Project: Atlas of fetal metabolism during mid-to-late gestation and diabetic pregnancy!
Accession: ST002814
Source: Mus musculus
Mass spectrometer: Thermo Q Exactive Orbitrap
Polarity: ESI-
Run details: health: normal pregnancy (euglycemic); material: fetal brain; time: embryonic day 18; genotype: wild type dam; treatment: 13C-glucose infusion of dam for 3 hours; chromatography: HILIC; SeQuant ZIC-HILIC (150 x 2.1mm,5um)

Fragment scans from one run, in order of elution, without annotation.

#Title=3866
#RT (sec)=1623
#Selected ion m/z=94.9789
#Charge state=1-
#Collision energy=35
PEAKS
76.968=100
94.979=80

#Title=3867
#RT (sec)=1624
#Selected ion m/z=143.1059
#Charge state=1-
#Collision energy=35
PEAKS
143.106=100
99.043=7
78.998=5
106.981=2
99.080=2
78.100=2
125.044=2

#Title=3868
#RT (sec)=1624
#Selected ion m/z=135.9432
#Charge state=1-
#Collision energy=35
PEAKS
109.940=100
135.943=71
110.944=2
80.963=2

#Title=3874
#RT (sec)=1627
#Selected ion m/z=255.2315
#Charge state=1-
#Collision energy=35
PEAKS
255.231=100
166.052=2

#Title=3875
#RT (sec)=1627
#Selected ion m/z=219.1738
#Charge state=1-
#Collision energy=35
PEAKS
219.174=100
219.259=1
219.131=1
219.115=1
219.076=1

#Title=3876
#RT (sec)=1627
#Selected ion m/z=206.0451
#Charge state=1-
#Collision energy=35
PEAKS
166.053=100
79.956=7
166.111=2
188.937=1

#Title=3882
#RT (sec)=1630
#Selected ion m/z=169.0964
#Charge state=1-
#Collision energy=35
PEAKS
169.096=100
71.012=9
125.096=6
163.850=3
81.951=2
81.915=2

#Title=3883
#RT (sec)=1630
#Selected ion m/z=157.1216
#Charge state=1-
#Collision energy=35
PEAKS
157.122=100
113.059=11
90.969=6
113.095=2
85.064=2
74.992=2

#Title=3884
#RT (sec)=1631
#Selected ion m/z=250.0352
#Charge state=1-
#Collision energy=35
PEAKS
166.053=100
79.956=4
206.044=1
137.022=1
166.102=1
165.996=1

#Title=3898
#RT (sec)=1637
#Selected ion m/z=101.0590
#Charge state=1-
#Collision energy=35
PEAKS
101.059=100
56.994=92
60.991=56
61.987=4
99.041=3
73.028=3
54.062=1

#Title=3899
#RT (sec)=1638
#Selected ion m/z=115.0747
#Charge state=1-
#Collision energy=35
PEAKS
115.075=100
71.012=86
71.049=18
68.994=7
50.909=4

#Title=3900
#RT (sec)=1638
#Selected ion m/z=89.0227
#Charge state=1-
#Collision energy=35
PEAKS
89.023=100
73.010=9
59.012=5

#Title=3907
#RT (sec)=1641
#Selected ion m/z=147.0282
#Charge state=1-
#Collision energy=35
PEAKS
147.027=100
61.987=70
87.007=52
68.994=44
59.012=39

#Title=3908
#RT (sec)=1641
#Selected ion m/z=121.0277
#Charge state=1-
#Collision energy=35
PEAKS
121.028=100
93.033=15
94.991=8
86.928=6

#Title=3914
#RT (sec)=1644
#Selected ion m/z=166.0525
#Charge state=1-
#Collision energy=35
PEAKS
166.052=100
79.956=35
68.994=4
80.963=3
122.966=1
140.976=1

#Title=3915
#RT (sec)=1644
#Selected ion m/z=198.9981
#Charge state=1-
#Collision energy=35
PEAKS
128.995=100
68.994=27
58.992=20
146.986=13
180.941=3
130.991=2
155.106=1
109.064=1

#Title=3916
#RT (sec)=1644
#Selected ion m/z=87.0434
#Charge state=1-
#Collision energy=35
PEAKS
87.043=100
65.532=3
63.482=3
68.196=3
68.200=3
58.657=3
51.708=3
65.757=2

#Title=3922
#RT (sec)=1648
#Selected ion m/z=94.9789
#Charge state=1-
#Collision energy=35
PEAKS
76.968=100
94.979=79

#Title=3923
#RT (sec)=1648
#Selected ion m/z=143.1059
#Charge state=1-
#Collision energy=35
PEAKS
143.106=100
99.043=8
78.998=3
99.080=2
135.898=2
135.908=2
96.043=2
115.061=2

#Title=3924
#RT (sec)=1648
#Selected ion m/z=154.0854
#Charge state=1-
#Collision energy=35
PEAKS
154.086=100
127.024=27
85.003=13
127.075=8
139.997=7

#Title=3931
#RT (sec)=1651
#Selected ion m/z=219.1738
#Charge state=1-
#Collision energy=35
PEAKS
219.174=100
219.255=1
219.080=1
219.114=1
219.219=1

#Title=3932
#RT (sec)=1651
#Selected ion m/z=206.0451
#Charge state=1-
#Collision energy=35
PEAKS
166.053=100
79.956=7
166.108=2
165.990=1
162.958=1

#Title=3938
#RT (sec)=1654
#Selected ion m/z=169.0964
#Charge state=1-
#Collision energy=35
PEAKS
169.096=100
71.012=10
125.095=6
68.012=3
66.033=2
82.028=2
126.117=2
161.941=2
70.950=2
142.123=2

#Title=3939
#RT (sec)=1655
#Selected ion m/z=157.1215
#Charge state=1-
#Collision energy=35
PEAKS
157.122=100
113.059=10
90.970=6
74.992=2
150.888=2

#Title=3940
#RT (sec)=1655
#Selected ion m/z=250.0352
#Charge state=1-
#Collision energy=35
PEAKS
166.053=100
79.956=3
166.024=1
166.109=1
227.171=1
215.219=1
165.992=1

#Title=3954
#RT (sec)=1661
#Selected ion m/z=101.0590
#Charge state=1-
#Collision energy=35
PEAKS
101.059=100
56.994=90
60.991=41
61.987=5
73.028=3
99.041=3

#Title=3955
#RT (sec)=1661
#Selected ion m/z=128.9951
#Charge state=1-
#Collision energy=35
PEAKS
128.995=100
58.992=76
68.994=74
85.028=9
109.049=3
75.080=3
60.068=2
57.033=2

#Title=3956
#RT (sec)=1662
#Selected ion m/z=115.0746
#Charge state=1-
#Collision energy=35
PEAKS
115.075=100
71.012=66
71.048=14
68.994=11
65.936=4
87.055=3
72.952=3
81.885=3
53.941=3

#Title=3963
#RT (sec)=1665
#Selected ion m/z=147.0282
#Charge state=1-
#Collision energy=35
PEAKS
147.028=100
61.987=80
143.869=59
87.007=56
106.103=47
105.951=46
89.075=46
63.903=45

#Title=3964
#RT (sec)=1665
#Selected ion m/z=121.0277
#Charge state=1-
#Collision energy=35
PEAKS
121.028=100
93.033=23
79.956=5
73.902=5

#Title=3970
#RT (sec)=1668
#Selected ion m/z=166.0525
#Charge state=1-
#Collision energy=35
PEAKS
166.052=100
79.956=35
68.994=4
80.963=3
122.965=1
140.976=1
79.935=1

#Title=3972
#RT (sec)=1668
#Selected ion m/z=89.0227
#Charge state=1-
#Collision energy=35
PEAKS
89.023=100
73.010=5
73.018=4
74.989=4

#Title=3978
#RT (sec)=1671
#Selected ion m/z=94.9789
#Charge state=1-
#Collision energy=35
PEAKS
76.968=100
94.979=84

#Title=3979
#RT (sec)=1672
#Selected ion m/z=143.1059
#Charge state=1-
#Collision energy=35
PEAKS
143.106=100
99.043=8
78.998=5

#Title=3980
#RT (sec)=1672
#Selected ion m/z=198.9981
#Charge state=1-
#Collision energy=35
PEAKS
128.995=100
68.994=24
58.992=18
146.986=13
180.942=4
137.095=2
128.952=2
129.033=2
161.878=2
130.990=1

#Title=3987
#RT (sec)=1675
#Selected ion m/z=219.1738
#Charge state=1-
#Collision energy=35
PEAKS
219.174=100
219.259=1
219.138=1
219.079=1
219.115=1
219.220=1

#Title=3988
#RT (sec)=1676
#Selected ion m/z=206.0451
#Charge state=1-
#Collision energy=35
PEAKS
166.053=100
79.955=7
162.959=1
166.108=1
167.057=1

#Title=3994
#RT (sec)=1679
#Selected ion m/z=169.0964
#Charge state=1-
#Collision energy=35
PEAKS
169.096=100
71.012=10
125.095=4
142.123=4
82.028=2

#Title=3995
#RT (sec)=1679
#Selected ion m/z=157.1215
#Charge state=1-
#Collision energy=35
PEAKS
157.122=100
113.059=11
90.970=9
113.096=2
91.966=2

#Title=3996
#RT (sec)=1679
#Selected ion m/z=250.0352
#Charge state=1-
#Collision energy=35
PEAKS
166.052=100
79.956=2
206.045=2
165.998=1
166.112=1
200.157=1
